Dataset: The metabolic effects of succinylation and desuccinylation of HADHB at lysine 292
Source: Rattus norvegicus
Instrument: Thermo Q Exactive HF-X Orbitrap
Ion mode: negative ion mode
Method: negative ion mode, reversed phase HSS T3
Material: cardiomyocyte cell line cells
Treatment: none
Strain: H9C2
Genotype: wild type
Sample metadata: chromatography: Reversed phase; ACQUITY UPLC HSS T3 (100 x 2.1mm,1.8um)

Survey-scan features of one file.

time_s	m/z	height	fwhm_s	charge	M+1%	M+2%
528	188.8806	6.2e5	24	-	-	-
529	164.0709	3.6e6	22	-	-	-
529	183.0041	2.0e6	32	-	-	-
529	737.5361	1.5e6	11	1	49	62
529	94.9797	1.5e6	11	-	-	-
529	474.6878	8.7e5	5	-	-	-
529	133.0498	6.1e5	24	-	-	-
529	271.2275	6.0e5	10	-	-	-
529	259.0227	5.0e5	10	-	-	-
529	148.0430	5.0e5	20	-	-	-
530	379.3139	8.6e5	13	-	-	-
530	192.8797	8.0e5	5	-	-	-
530	194.8767	7.5e5	7	-	-	-
530	85.0032	5.6e5	18	-	-	-
530	113.0537	7.4e5	25	-	-	-
530	244.9646	4.8e5	16	-	-	-
531	106.0397	6.3e6	3	-	-	-
531	83.0241	4.0e6	3	-	-	-
531	109.0395	2.0e6	3	-	-	-
531	115.0581	7.3e5	25	-	-	-
531	197.0204	6.3e5	6	-	-	-
531	163.0917	6.1e5	5	-	-	-
531	133.0133	5.6e5	15	-	-	-
531	305.2482	4.8e5	6	-	-	-
532	170.8326	1.9e6	6	-	-	-
532	346.0552	1.5e6	26	-	-	-
532	172.8300	1.1e6	7	-	-	-
532	168.8357	1.0e6	7	-	-	-
532	137.9856	8.5e5	9	-	-	-
532	323.0271	8.1e5	8	-	-	-
532	266.0893	7.9e5	25	-	-	-
532	253.0923	6.3e5	21	-	-	-
532	242.9659	6.1e5	10	-	-	-
533	115.9195	7.8e5	8	-	-	-
533	177.9121	5.0e6	6	-	-	-
533	197.8076	3.8e6	8	-	-	-
533	195.8099	3.4e6	6	-	-	-
533	199.8043	1.7e6	8	-	-	-
533	153.8676	1.6e6	5	-	-	-
533	154.9738	8.1e5	46	-	-	-
